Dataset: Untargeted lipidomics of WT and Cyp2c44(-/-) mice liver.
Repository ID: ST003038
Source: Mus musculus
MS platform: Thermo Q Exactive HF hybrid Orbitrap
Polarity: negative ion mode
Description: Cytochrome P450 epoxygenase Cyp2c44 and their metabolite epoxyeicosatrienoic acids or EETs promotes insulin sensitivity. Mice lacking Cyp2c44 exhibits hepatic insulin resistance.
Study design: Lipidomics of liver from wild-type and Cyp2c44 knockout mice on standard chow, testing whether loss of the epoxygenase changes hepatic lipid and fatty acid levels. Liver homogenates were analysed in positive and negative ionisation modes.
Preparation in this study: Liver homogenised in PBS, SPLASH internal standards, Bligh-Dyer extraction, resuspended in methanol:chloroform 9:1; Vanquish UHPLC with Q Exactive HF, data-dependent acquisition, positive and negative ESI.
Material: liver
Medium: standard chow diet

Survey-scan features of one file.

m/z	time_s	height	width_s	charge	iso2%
1017.595	247	4.4e5	6	1	-
371.281	247	1.9e5	26	1	-
347.136	247	1.0e5	81	-	-
552.310	248	6.6e5	7	1	-
1131.664	249	1.0e6	8	1	28
1091.611	249	9.4e5	6	1	24
397.296	249	5.0e5	21	-	-
656.319	249	4.9e5	6	1	-
361.239	249	4.2e5	8	1	-
528.309	249	4.1e5	6	-	-
578.302	249	3.8e5	6	1	32
524.205	249	1.8e5	9	-	-
886.562	249	1.4e5	5	-	-
1155.664	250	1.2e6	6	1	23
680.318	250	3.7e5	6	1	-
1179.663	250	3.5e5	5	1	-
584.799	250	2.9e5	4	-	-
591.894	250	2.8e5	6	-	-
457.318	250	2.7e5	23	-	-
538.295	250	2.6e5	7	1	-
300.966	250	2.5e5	9	-	-
602.302	250	2.0e5	5	1	-
702.311	250	1.3e5	4	-	-
436.253	251	4.0e5	6	1	-
391.286	251	3.2e5	7	1	-
325.185	251	3.1e5	13	1	-
455.302	251	1.6e5	30	-	-
465.322	251	1.6e5	29	-	-
499.328	251	1.4e5	25	-	-
357.229	251	1.3e5	12	-	-
507.273	253	1.0e6	6	1	6
327.255	253	8.1e5	8	1	-
1107.664	253	5.0e5	4	-	-
439.307	253	2.8e5	20	1	-
335.224	253	1.6e5	8	-	-
830.556	254	3.8e5	5	-	-
678.310	254	1.8e5	7	-	-
557.370	254	1.4e5	42	-	-
556.325	254	1.2e5	6	-	-
537.380	254	1.2e5	20	-	-
373.151	254	1.2e5	101	-	-
365.270	255	1.5e6	15	1	-
632.318	255	8.3e5	7	1	-
504.310	255	8.1e5	6	1	-
554.302	255	5.7e5	6	1	31
816.577	255	4.3e5	6	1	-
838.561	255	3.3e5	6	1	-
969.596	255	3.1e5	5	1	-
862.561	255	2.1e5	7	1	-
543.391	255	1.3e5	28	-	-
526.312	255	1.0e5	8	-	-
561.014	256	4.8e5	6	-	-
293.180	256	3.4e5	6	-	-
427.307	256	3.1e5	31	1	-
1562.943	256	1.9e5	5	1	-
442.326	256	1.5e5	26	-	-
495.333	256	1.3e5	24	-	-
443.302	256	1.2e5	20	-	-
250.145	257	6.4e5	7	1	-
524.056	257	3.4e5	7	-	-
521.308	257	3.3e5	6	-	-
497.509	257	2.6e5	7	-	-
399.276	257	2.0e5	46	-	-
355.250	257	1.7e5	25	-	-
413.291	257	1.6e5	15	-	-
1544.898	257	1.5e5	4	-	-
600.204	257	1.2e5	4	-	-
844.514	257	1.1e5	4	-	-
331.205	257	1.1e5	5	-	-
343.286	257	1.0e5	11	-	-
321.244	258	1.4e6	7	1	-
1049.564	258	1.2e6	6	1	22
1001.564	258	8.3e5	7	1	22
486.344	258	5.9e5	10	1	-
303.234	258	3.9e5	37	-	-
497.349	258	2.7e5	34	1	-
503.071	258	2.5e5	6	-	-
385.297	258	2.5e5	16	1	-
492.334	258	2.2e5	7	-	-
385.260	258	1.8e5	15	-	-
431.193	258	1.3e5	80	-	-
625.395	258	1.2e5	30	-	-
509.267	259	8.4e5	6	1	-
592.266	259	4.5e5	7	1	-
568.265	259	3.6e5	8	1	-
662.951	259	2.6e5	6	-	-
500.335	259	1.7e5	7	-	-
489.277	259	1.6e5	11	-	-
509.349	259	1.1e5	58	-	-
359.223	261	3.7e5	7	1	-
653.301	261	1.8e5	6	-	-
499.308	261	1.7e5	6	-	-
538.294	261	1.4e5	7	-	-
389.234	261	1.1e5	6	-	-
337.239	262	2.1e5	7	-	-
977.565	262	1.7e5	5	1	-
528.309	262	1.6e5	7	-	-
287.223	262	1.1e5	7	-	-
369.302	263	1.3e6	7	1	-
395.317	263	3.7e5	9	1	-
656.318	263	2.3e5	6	1	-
578.303	263	1.4e5	5	1	-
371.260	264	6.7e5	6	1	-
468.333	264	5.2e5	6	1	-
544.266	264	4.7e5	6	1	-
953.565	264	3.5e5	5	1	-
498.321	264	1.2e5	5	-	-
311.260	265	5.7e5	6	1	-
381.302	265	5.4e5	6	1	-
552.274	265	4.8e5	6	1	-
493.263	265	3.0e5	6	-	-
430.317	265	2.9e5	11	1	-
325.185	265	2.2e5	6	-	-
335.224	265	2.1e5	8	-	-
621.305	265	1.4e5	7	-	-
525.305	265	1.2e5	11	-	-
280.237	265	1.2e5	108	-	-
463.307	265	1.2e5	9	-	-
359.151	266	1.2e5	5	-	-
313.239	268	1.7e6	7	1	-
371.317	268	2.7e5	9	-	-
620.261	268	2.4e5	6	-	-
317.213	269	3.3e5	8	-	-
411.312	270	7.0e5	12	1	-
343.286	270	2.6e5	6	-	-
568.265	270	2.6e5	8	1	-
1001.565	270	1.9e5	5	-	-
429.323	270	1.3e5	33	-	-
200.120	270	1.3e5	218	-	-
1019.612	271	7.2e5	5	1	-
1083.664	271	7.1e5	5	1	-
243.197	271	6.4e5	7	1	-
469.354	271	6.4e5	13	1	-
632.318	271	6.2e5	6	1	-
379.286	271	4.6e5	8	1	-
504.310	271	3.8e5	7	-	-
554.303	271	3.4e5	7	1	29
412.253	271	2.8e5	7	1	-
564.082	271	2.0e5	5	-	-
458.237	271	1.4e5	6	-	-
678.309	271	1.2e5	6	1	-
500.071	271	1.1e5	6	-	-
441.323	272	5.1e5	25	-	-
485.267	272	2.5e5	6	-	-
313.276	272	2.2e5	9	-	-
480.333	272	1.8e5	6	-	-
511.365	272	1.8e5	67	-	-
407.292	272	1.6e5	6	-	-
552.332	273	4.3e5	7	-	-
341.270	275	3.0e5	7	-	-
337.239	275	2.7e5	6	-	-
512.360	275	1.9e5	9	-	-
527.359	275	1.8e5	37	1	-
571.289	276	1.3e6	7	1	8
542.348	276	1.8e5	6	1	34
496.269	277	4.8e5	6	1	-
409.297	277	2.1e5	9	1	-
397.169	277	1.8e5	6	-	-
365.232	277	1.1e5	6	-	-
319.229	278	1.6e6	6	1	-
434.238	278	7.7e5	5	1	-
317.213	278	7.3e5	6	1	-
345.245	278	4.4e5	14	1	-
528.274	278	3.2e5	5	-	-
499.365	278	1.7e5	42	1	-
544.267	279	3.9e5	6	-	-
371.260	279	3.2e5	12	-	-
648.353	279	1.3e5	8	-	-
461.268	281	4.2e5	7	1	-
293.213	282	7.0e5	7	1	-
1021.627	282	2.1e5	5	-	-
341.213	283	1.3e6	6	1	-
438.263	283	8.8e5	7	1	-
658.334	283	4.1e5	7	1	-
415.271	283	2.1e5	8	-	-
580.319	283	1.9e5	5	-	-
406.273	283	1.7e5	6	-	-
297.224	283	1.4e5	6	-	-
359.224	283	1.2e5	7	-	-
530.325	283	1.1e5	5	-	-
362.238	284	1.3e6	6	1	-
347.260	284	7.9e5	6	1	-
257.213	284	3.0e5	8	-	-
493.297	284	1.8e5	7	1	-
363.255	286	1.5e5	5	-	-
552.332	289	1.5e6	7	1	-
339.201	289	5.2e5	7	1	9
323.260	290	1.1e6	7	1	-
597.305	290	8.4e5	6	1	-
317.213	290	4.1e5	5	-	-
413.292	290	2.2e5	7	-	-
640.363	291	7.5e5	6	1	-
522.284	291	2.0e5	7	1	-
653.302	291	1.9e5	5	-	-
570.282	291	1.7e5	5	-	-
669.326	291	1.5e5	9	1	-
341.213	293	8.1e5	6	1	-
339.255	293	4.7e5	6	1	-
311.260	293	3.7e5	6	-	-
366.265	293	2.0e5	5	-	-
